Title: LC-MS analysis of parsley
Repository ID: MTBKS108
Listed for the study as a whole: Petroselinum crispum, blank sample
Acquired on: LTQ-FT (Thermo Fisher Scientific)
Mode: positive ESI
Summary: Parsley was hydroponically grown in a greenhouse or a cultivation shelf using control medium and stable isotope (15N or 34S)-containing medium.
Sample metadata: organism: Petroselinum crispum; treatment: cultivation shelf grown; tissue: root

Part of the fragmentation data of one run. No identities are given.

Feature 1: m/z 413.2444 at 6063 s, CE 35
|Peak m/z|int|
|---|---|
|383.387|100|
|385.322|90|
|343.350|78|
|411.383|54|
|321.321|44|
|395.358|40|
|371.337|25|
|305.205|25|
|394.222|22|
|384.364|21|
|281.183|20|
|382.706|19|
|372.788|18|
|319.339|16|
|381.146|12|
|353.295|11|
|339.267|9|
|386.211|9|
|367.411|9|
|392.469|8|
|320.232|8|
|393.392|7|
|377.021|7|
|323.121|6|
|344.193|6|
|322.203|6|
|398.187|6|
|253.040|5|

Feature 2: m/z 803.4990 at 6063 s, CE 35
|Peak m/z|int|
|---|---|
|785.866|100|
|591.418|64|
|745.222|56|
|564.568|40|
|776.751|39|
|660.443|38|
|566.521|37|
|789.734|37|
|786.787|33|
|761.697|33|
|551.768|31|
|715.320|31|
|768.812|29|
|317.264|28|
|455.509|28|
|746.789|27|
|704.312|27|
|467.561|26|
|449.451|25|
|604.852|25|
|717.005|23|
|652.480|22|
|685.574|21|
|694.734|21|
|788.815|20|
|686.691|20|
|643.843|18|
|509.103|18|

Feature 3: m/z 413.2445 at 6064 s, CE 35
|Peak m/z|int|
|---|---|
|383.263|100|
|343.199|74|
|373.437|72|
|385.350|56|
|395.293|44|
|321.320|26|
|371.436|25|
|394.410|24|
|411.455|22|
|281.300|18|
|384.309|15|
|305.250|15|
|344.315|14|
|319.234|10|
|381.189|10|
|245.279|8|
|289.215|8|
|370.458|7|
|329.313|7|
|301.292|6|
|279.284|6|
|357.179|6|
|283.219|6|
|320.259|5|
|253.121|5|
|376.463|5|
|386.418|5|
|222.971|5|

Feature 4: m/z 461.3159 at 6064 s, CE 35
|Peak m/z|int|
|---|---|
|391.315|100|
|443.387|27|
|442.359|12|
|193.077|11|
|207.049|8|
|403.364|6|
|209.072|5|

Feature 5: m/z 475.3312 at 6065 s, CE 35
|Peak m/z|int|
|---|---|
|325.180|100|
|457.484|94|
|326.238|55|
|458.429|39|
|432.516|32|
|387.354|28|
|445.452|28|
|375.341|26|
|447.306|24|
|271.134|24|
|401.241|21|
|456.367|19|
|429.331|19|
|443.324|18|
|415.388|15|
|345.334|13|
|460.526|13|
|371.243|12|
|332.305|11|
|414.365|11|
|349.188|11|
|459.544|11|
|362.291|11|
|327.282|11|
|377.396|10|
|389.694|10|
|393.377|10|
|439.042|9|

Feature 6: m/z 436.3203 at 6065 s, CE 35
|Peak m/z|int|
|---|---|
|391.316|100|
|392.299|38|

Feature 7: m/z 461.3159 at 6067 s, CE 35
|Peak m/z|int|
|---|---|
|391.270|100|
|443.345|44|
|442.423|20|
|193.050|18|
|207.104|12|
|415.365|6|
|403.430|6|
|433.207|5|
|209.086|5|
|424.875|5|

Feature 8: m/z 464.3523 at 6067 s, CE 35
|Peak m/z|int|
|---|---|
|391.322|100|
|445.341|77|
|446.384|55|
|403.375|17|
|393.269|17|
|405.394|16|
|375.172|12|
|195.101|11|
|419.385|10|
|401.345|9|
|427.508|9|
|447.352|9|
|377.379|8|
|436.218|8|
|406.378|8|
|227.140|8|
|349.137|8|
|311.326|7|
|420.433|7|
|417.356|7|
|363.230|7|
|435.076|6|
|222.047|6|
|338.148|6|
|237.271|6|
|432.256|6|
|394.259|6|
|433.306|5|

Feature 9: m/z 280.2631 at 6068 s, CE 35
|Peak m/z|int|
|---|---|
|263.211|100|
|245.247|53|
|165.133|6|
|149.056|5|

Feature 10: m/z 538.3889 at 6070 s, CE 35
|Peak m/z|int|
|---|---|
|281.333|100|
|299.293|27|
|520.521|14|
|519.499|8|

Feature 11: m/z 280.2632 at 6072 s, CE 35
|Peak m/z|int|
|---|---|
|263.189|100|
|245.217|57|
|165.010|4|

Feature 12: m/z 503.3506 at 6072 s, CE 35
|Peak m/z|int|
|---|---|
|485.447|100|
|459.478|68|
|349.344|44|
|401.449|29|
|318.255|27|
|305.194|21|
|375.416|20|
|319.302|19|
|475.546|18|
|457.422|16|
|207.102|15|
|359.392|15|
|245.230|14|
|181.160|14|
|219.184|14|
|209.046|13|
|345.226|13|
|247.135|13|
|361.294|13|
|467.528|12|
|275.234|12|
|335.301|12|
|221.133|12|
|363.214|12|
|377.285|12|
|233.139|11|
|281.233|11|
|317.335|11|

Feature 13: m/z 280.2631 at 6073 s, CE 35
|Peak m/z|int|
|---|---|
|263.182|100|
|245.266|52|

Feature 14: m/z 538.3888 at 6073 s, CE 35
|Peak m/z|int|
|---|---|
|520.536|100|
|519.628|87|
|392.264|22|
|283.297|20|
|503.468|19|
|510.240|16|
|521.548|14|
|425.349|14|
|480.468|13|
|279.070|12|
|436.447|12|
|505.395|12|
|482.316|11|
|535.091|11|
|478.206|10|
|424.208|10|
|412.410|10|
|493.117|9|
|270.759|9|
|384.358|9|
|201.159|9|
|391.164|9|
|345.317|9|
|352.237|9|
|465.314|9|
|438.251|9|
|327.368|8|
|426.395|8|

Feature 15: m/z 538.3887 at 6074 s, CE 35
|Peak m/z|int|
|---|---|
|281.317|100|
|299.345|26|
|520.442|15|
|519.466|14|

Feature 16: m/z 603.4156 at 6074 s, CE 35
|Peak m/z|int|
|---|---|
|585.624|100|
|584.626|56|
|526.657|15|
|567.515|15|
|541.542|14|
|529.403|13|
|542.463|11|
|409.328|11|
|344.307|10|
|508.602|10|
|513.155|10|
|559.742|10|
|345.215|9|
|545.591|9|
|343.208|8|
|477.704|8|
|573.534|8|
|574.649|8|
|586.523|8|
|442.466|7|
|347.980|7|
|431.372|6|
|566.718|6|
|425.313|6|
|269.171|6|
|457.497|6|
|427.457|6|
|250.046|6|

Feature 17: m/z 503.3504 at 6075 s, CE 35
|Peak m/z|int|
|---|---|
|485.513|100|
|459.371|57|
|349.249|52|
|401.265|41|
|323.343|21|
|457.503|17|
|247.088|16|
|359.372|16|
|467.484|16|
|245.172|14|
|273.117|14|
|377.343|13|
|231.151|13|
|235.188|13|
|357.418|13|
|475.452|12|
|165.101|12|
|319.343|12|
|233.224|12|
|375.335|12|
|331.265|11|
|295.247|11|
|193.145|11|
|203.100|11|
|271.213|11|
|443.667|11|
|211.184|11|
|315.308|11|

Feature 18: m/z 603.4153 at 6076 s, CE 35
|Peak m/z|int|
|---|---|
|585.453|100|
|584.401|43|
|545.448|20|
|345.320|20|
|409.303|17|
|557.418|12|
|543.499|11|
|586.751|9|
|526.557|9|
|451.436|8|
|449.367|7|
|408.081|7|
|574.735|7|
|542.519|7|
|391.204|6|
|502.547|5|
|429.430|5|
|515.401|5|
|566.890|5|
|491.276|5|
|312.149|4|
|359.694|4|
|309.203|4|
|425.211|4|
|461.325|4|
|489.324|4|

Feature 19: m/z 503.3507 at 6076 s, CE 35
|Peak m/z|int|
|---|---|
|485.422|100|
|459.477|78|
|349.372|58|
|401.337|33|
|475.438|27|
|233.179|22|
|305.268|22|
|377.370|21|
|361.421|20|
|245.130|20|
|235.029|17|
|333.241|17|
|318.308|17|
|375.387|16|
|223.130|16|
|457.467|15|
|219.222|15|
|343.393|15|
|207.090|15|
|363.408|15|
|259.290|14|
|357.382|14|
|205.215|13|
|484.752|13|
|221.095|13|
|209.097|12|
|307.291|12|
|273.236|12|

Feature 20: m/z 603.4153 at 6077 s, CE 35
|Peak m/z|int|
|---|---|
|409.249|100|
|585.512|69|
|586.621|27|
|345.328|22|
|545.658|10|
|451.350|7|
|346.343|7|
|328.338|6|
|557.715|5|
|567.688|5|
|388.328|5|
|568.621|5|
|543.480|4|
|425.168|4|

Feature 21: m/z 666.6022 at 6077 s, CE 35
|Peak m/z|int|
|---|---|
|648.898|100|
|647.799|48|
|412.664|38|
|622.718|31|
|537.174|30|
|633.267|28|
|592.357|28|
|607.642|28|
|649.677|27|
|516.870|24|
|624.591|23|
|422.398|22|
|582.470|20|
|590.383|20|
|564.023|19|
|439.654|17|
|631.510|17|
|610.233|17|
|538.642|16|
|638.798|16|
|497.351|15|
|652.502|15|
|487.537|14|
|635.392|14|
|490.361|13|
|289.114|13|
|365.392|13|
|398.424|13|

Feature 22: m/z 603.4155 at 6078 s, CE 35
|Peak m/z|int|
|---|---|
|585.532|100|
|584.663|66|
|345.381|55|
|543.674|23|
|545.638|21|
|586.487|18|
|451.377|17|
|571.263|14|
|557.666|12|
|409.273|12|
|445.192|11|
|465.287|11|
|375.334|9|
|542.783|9|
|459.512|9|
|374.462|9|
|372.243|9|
|559.735|9|
|363.161|9|
|544.548|9|
|515.560|8|
|567.961|8|
|575.631|7|
|557.065|7|
|477.184|7|
|457.498|7|
|373.315|7|
|429.403|7|

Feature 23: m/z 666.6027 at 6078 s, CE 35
|Peak m/z|int|
|---|---|
|648.781|100|
|647.896|36|
|422.742|20|
|606.542|17|
|343.194|12|
|576.139|11|
|630.435|11|
|554.248|10|
|388.767|9|
|540.639|7|
|577.899|7|
|515.297|7|
|338.101|6|
|634.639|6|
|437.264|6|
|224.035|6|
|525.440|5|
|536.675|5|
|246.178|5|
|562.510|5|
|610.798|5|
|431.300|5|
|632.254|5|
|458.181|4|
|611.442|4|

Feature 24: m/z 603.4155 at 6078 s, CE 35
|Peak m/z|int|
|---|---|
|409.305|100|
|585.433|57|
|345.283|17|
|586.565|14|
|410.479|8|
|567.497|4|

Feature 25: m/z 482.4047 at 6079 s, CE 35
|Peak m/z|int|
|---|---|
|283.217|100|
|465.291|99|
|437.290|54|
|373.414|15|
|454.451|13|
|391.306|10|
|240.103|8|
|441.787|6|
|397.428|5|
|356.103|5|
|382.413|5|
|354.227|5|
|409.414|4|
|370.911|4|
|423.290|4|

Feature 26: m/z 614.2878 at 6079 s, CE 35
|Peak m/z|int|
|---|---|
|595.546|100|
|567.601|61|
|596.540|45|
|597.520|31|
|357.180|20|
|414.833|19|
|585.487|18|
|483.425|17|
|569.550|17|
|423.408|16|
|497.430|16|
|577.329|16|
|581.589|16|
|499.560|15|
|571.443|15|
|578.158|14|
|525.347|14|
|511.945|12|
|449.138|12|
|358.246|12|
|526.419|12|
|537.607|12|
|380.379|11|
|370.236|11|
|415.478|11|
|436.363|10|
|541.529|10|
|553.389|10|

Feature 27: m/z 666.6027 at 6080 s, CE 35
|Peak m/z|int|
|---|---|
|648.700|100|
|649.646|43|
|647.884|29|
|606.711|29|
|189.113|17|
|568.412|16|
|634.328|14|
|609.699|13|
|610.815|13|
|639.426|13|
|422.154|13|
|633.663|12|
|486.429|12|
|553.572|11|
|596.628|11|
|518.308|11|
|521.509|10|
|563.547|10|
|331.305|10|
|580.210|10|
|576.707|9|
|424.412|9|
|552.669|8|
|605.721|8|
|371.400|8|
|395.406|8|
|479.566|8|
|557.617|8|

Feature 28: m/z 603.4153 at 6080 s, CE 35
|Peak m/z|int|
|---|---|
|409.350|100|
|585.534|85|
|345.360|55|
|586.641|28|
|451.407|19|
|346.375|10|
|410.491|9|
|452.448|9|
|545.417|7|
|568.518|7|
|543.525|6|
|316.859|6|
|557.669|5|
|515.543|5|
|540.628|5|
|425.364|5|
|262.302|5|
|587.702|4|
|541.546|4|
|567.658|4|

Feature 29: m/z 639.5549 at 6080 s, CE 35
|Peak m/z|int|
|---|---|
|621.577|100|
|611.550|41|
|620.641|34|
|389.454|30|
|371.349|24|
|407.015|18|
|369.309|13|
|583.483|12|
|603.352|9|
|579.526|8|
|373.402|7|
|581.554|7|
|341.346|5|
|425.301|5|
|430.140|5|
|607.273|4|
|580.531|4|

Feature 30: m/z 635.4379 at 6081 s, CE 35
|Peak m/z|int|
|---|---|
|425.363|100|
|616.527|29|
|617.513|18|
|603.561|10|

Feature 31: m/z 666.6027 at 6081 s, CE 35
|Peak m/z|int|
|---|---|
|649.594|100|
|648.555|63|
|625.488|40|
|607.561|30|
|555.397|29|
|636.148|27|
|415.240|26|
|296.958|24|
|498.548|22|
|336.134|21|
|650.569|20|
|400.304|19|
|582.760|19|
|471.502|19|
|495.348|19|
|337.349|18|
|609.408|17|
|486.399|17|
|623.588|16|
|243.235|16|
|393.256|15|
|639.634|15|
|383.183|15|
|489.447|15|
|529.408|14|
|611.360|14|
|647.672|14|
|255.175|14|

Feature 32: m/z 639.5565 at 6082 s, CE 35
|Peak m/z|int|
|---|---|
|621.639|100|
|611.550|39|
|389.426|36|
|620.793|35|
|371.335|31|
|369.232|22|
|406.997|21|
|583.319|17|
|388.784|9|
|592.990|8|
|327.308|7|
|579.402|6|
|563.490|6|
|553.556|5|
|277.134|5|
|386.677|5|
|596.040|5|
|384.940|4|
|215.062|4|
|575.625|4|

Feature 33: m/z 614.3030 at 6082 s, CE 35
|Peak m/z|int|
|---|---|
|595.557|100|
|596.599|70|
|597.652|39|
|581.564|37|
|415.467|36|
|569.700|29|
|307.294|23|
|416.918|23|
|585.526|22|
|509.431|21|
|525.559|20|
|577.591|19|
|553.567|17|
|567.505|17|
|582.349|16|
|473.372|16|
|555.605|15|
|339.213|14|
|539.360|14|
|583.585|14|
|479.269|11|
|497.542|11|
|568.413|10|
|409.161|10|
|345.311|10|
|325.360|10|
|269.270|10|
|277.231|10|

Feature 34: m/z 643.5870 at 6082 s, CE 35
|Peak m/z|int|
|---|---|
|625.565|100|
|624.808|92|
|498.574|37|
|585.696|36|
|596.680|30|
|415.244|27|
|626.653|20|
|554.826|15|
|599.409|14|
|611.270|14|
|529.187|14|
|568.784|13|
|323.346|12|
|583.556|12|
|463.435|11|
|500.051|11|
|615.562|11|
|387.181|10|
|442.665|10|
|413.416|10|
|511.539|9|
|542.920|9|
|316.123|9|
|391.381|8|
|445.485|8|
|483.133|8|
|461.509|8|
|477.271|8|

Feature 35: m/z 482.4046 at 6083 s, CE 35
|Peak m/z|int|
|---|---|
|464.469|100|
|465.317|93|
|283.232|65|
|373.269|29|
|463.420|24|
|436.534|24|
|437.463|18|
|391.150|17|
|356.278|12|
|433.383|11|
|422.218|11|
|450.176|10|
|385.265|10|
|468.189|9|
|424.385|9|
|344.968|9|
|408.682|8|
|455.384|7|
|394.309|6|
|330.179|6|
|423.224|6|
|289.212|6|
|280.209|6|
|454.257|6|
|382.329|6|
|377.056|6|
|264.133|5|
|446.361|5|

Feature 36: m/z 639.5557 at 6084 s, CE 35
|Peak m/z|int|
|---|---|
|621.569|100|
|620.653|53|
|389.177|44|
|611.618|37|
|371.449|33|
|406.819|19|
|369.339|13|
|583.321|12|
|553.605|8|
|593.469|7|
|249.259|7|
|581.518|6|
|327.186|5|
|205.012|5|
|387.283|5|
|373.331|5|
|589.417|5|
|428.339|5|
|536.903|4|
|582.535|4|

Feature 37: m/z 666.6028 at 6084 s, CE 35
|Peak m/z|int|
|---|---|
|649.633|100|
|650.901|35|
|525.313|26|
|509.218|21|
|609.453|18|
|457.454|17|
|648.502|15|
|510.384|14|
|625.786|14|
|639.742|14|
|623.891|13|
|535.099|12|
|336.994|11|
|634.643|10|
|526.565|10|
|605.895|10|
|593.448|9|
|610.647|9|
|568.730|8|
|389.152|8|
|581.450|8|
|570.689|7|
|497.502|7|
|543.694|7|
|583.195|7|
|518.934|6|
|411.825|6|
|621.312|6|

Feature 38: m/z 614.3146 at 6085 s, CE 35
|Peak m/z|int|
|---|---|
|595.601|100|
|596.541|58|
|567.671|21|
|581.628|19|
|582.436|18|
|585.459|16|
|307.225|15|
|597.412|14|
|555.620|13|
|361.330|12|
|569.631|12|
|577.470|11|
|308.341|11|
|453.502|10|
|529.382|10|
|509.596|10|
|541.144|10|
|206.987|10|
|511.566|9|
|525.754|9|
|425.337|9|
|510.349|9|
|579.517|8|
|586.715|7|
|568.558|7|
|556.670|7|
|432.336|7|
|563.564|7|

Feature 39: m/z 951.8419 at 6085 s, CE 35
|Peak m/z|int|
|---|---|
|936.040|100|
|431.053|44|
|935.244|26|
|763.841|26|
|762.682|23|
|701.533|16|
|761.736|15|
|932.680|13|
|318.993|11|
|697.635|10|
|448.965|10|
|933.448|9|
|447.068|8|
|821.508|8|
|934.096|8|
|747.019|7|
|908.019|7|
|519.112|7|
|874.998|6|
|514.419|6|
|893.570|6|
|416.423|6|
|905.921|6|
|523.216|6|
|835.829|6|
|619.408|5|
|503.585|5|
|780.278|5|

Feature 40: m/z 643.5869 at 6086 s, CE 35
|Peak m/z|int|
|---|---|
|625.581|100|
|624.663|65|
|585.075|43|
|498.553|31|
|283.084|24|
|540.520|22|
|599.453|22|
|371.288|19|
|596.890|18|
|415.277|15|
|597.741|15|
|512.464|13|
|485.389|13|
|583.471|13|
|555.724|12|
|610.759|12|
|626.433|11|
|582.511|11|
|408.452|10|
|515.684|10|
|614.567|10|
|254.101|10|
|568.772|10|
|372.315|10|
|542.641|10|
|586.099|9|
|563.769|9|
|616.889|9|

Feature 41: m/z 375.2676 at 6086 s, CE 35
|Peak m/z|int|
|---|---|
|263.114|100|
|357.352|73|
|333.318|52|
|347.366|51|
|211.101|40|
|277.288|36|
|249.151|33|
|235.226|29|
|221.221|25|
|291.180|22|
|237.063|22|
|225.125|20|
|251.299|17|
|331.281|17|
|360.410|17|
|259.206|16|
|265.221|13|
|247.293|13|
|209.175|12|
|289.126|12|
|290.238|11|
|207.008|11|
|305.307|10|
|275.273|9|
|261.244|9|
|171.144|9|
|197.181|8|
|245.310|8|

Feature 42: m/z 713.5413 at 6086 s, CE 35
|Peak m/z|int|
|---|---|
|613.544|100|
|614.609|32|
|385.369|22|
|629.721|16|
|584.647|13|
|401.371|9|
|630.742|7|
|582.645|5|
|484.503|5|
|585.672|4|

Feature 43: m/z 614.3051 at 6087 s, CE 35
|Peak m/z|int|
|---|---|
|595.482|100|
|596.791|26|
|583.511|13|
|556.627|11|
|596.147|11|
|567.457|11|
|569.600|10|
|497.273|9|
|539.296|9|
|545.759|9|
|415.264|9|
|555.589|8|
|473.344|8|
|358.270|8|
|283.312|7|
|571.733|7|
|568.842|7|
|585.537|7|
|542.913|6|
|471.441|6|
|553.159|6|
|441.329|6|
|581.600|6|
|557.531|6|
|253.146|6|
|256.264|6|
|520.467|6|
|449.479|5|

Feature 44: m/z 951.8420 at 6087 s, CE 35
|Peak m/z|int|
|---|---|
|935.983|100|
|935.098|43|
|430.987|41|
|933.418|36|
|762.534|24|
|701.373|17|
|449.285|11|
|763.544|11|
|470.569|10|
|891.765|9|
|934.278|9|
|683.680|9|
|503.373|8|
|737.684|8|
|603.939|7|
|916.592|7|
|747.651|7|
|796.862|7|
|467.397|6|
|685.120|6|
|825.054|6|
|468.754|6|
|697.911|5|
|471.233|5|
|516.627|5|
|811.349|5|
|688.630|4|
|701.990|4|

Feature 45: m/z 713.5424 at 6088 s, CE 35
|Peak m/z|int|
|---|---|
|613.557|100|
|614.669|32|
|385.383|19|
|629.617|14|
|584.629|13|
|401.374|8|
|630.630|7|
|628.992|4|
|582.636|4|

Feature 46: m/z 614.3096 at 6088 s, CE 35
|Peak m/z|int|
|---|---|
|595.419|100|
|596.481|59|
|585.862|27|
|577.791|25|
|525.394|16|
|555.430|16|
|232.871|16|
|441.499|16|
|539.123|14|
|352.796|11|
|467.381|11|
|546.497|10|
|597.392|10|
|569.623|10|
|485.411|10|
|540.608|9|
|513.302|9|
|528.549|9|
|568.829|9|
|567.567|8|
|325.307|8|
|243.184|8|
|549.397|8|
|537.118|7|
|375.311|7|
|409.325|7|
|427.004|7|
|284.893|7|

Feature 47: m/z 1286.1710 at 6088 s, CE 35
|Peak m/z|int|
|---|---|
|890.934|100|
|986.538|99|
|1012.146|56|
|530.540|46|
|858.468|26|
|1224.239|25|
|1017.773|25|
|1080.843|23|
|756.740|21|
|1269.524|17|
|1254.664|16|
|962.819|15|
|1033.891|14|
|1224.932|14|
|892.710|13|
|1128.766|12|
|591.674|12|
|517.806|12|
|1227.843|10|
|995.917|6|
|556.513|6|
|939.232|6|

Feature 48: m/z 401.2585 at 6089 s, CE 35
|Peak m/z|int|
|---|---|
|301.162|100|
|129.940|51|
|303.250|47|
|272.255|39|
|284.257|19|
|261.183|19|
|289.203|18|
|263.225|16|
|302.164|16|
|383.363|15|
|317.278|14|
|151.048|13|
|186.059|11|
|270.197|11|
|247.130|10|
|275.187|10|
|221.105|9|
|200.123|8|
|219.094|7|
|174.060|7|
|277.109|7|
|288.215|7|
|172.072|6|
|291.191|6|
|262.251|6|
|242.260|6|
|271.190|6|
|274.109|5|

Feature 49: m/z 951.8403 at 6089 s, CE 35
|Peak m/z|int|
|---|---|
|936.041|100|
|934.734|34|
|933.748|34|
|431.127|24|
|933.050|21|
|891.614|16|
|697.653|14|
|449.140|12|
|701.644|11|
|703.402|9|
|761.866|9|
|763.517|9|
|731.053|8|
|621.721|8|
|433.320|8|
|698.811|7|
|689.751|7|
|430.413|7|
|764.681|7|
|557.594|7|
|441.660|6|
|877.756|6|
|416.354|6|
|916.862|6|
|765.895|5|
|835.983|5|
|666.862|5|
|908.768|5|

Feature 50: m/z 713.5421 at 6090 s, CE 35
|Peak m/z|int|
|---|---|
|613.591|100|
|614.633|34|
|385.306|21|
|629.646|19|
|584.630|15|
|630.588|9|
|401.341|9|
|582.639|6|
|498.499|5|
|575.573|4|

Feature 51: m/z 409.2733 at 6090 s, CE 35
|Peak m/z|int|
|---|---|
|391.253|100|
|243.092|19|
|277.152|18|
|373.295|7|
|363.340|6|
|225.180|6|
|392.353|6|
|377.282|6|
|317.329|4|
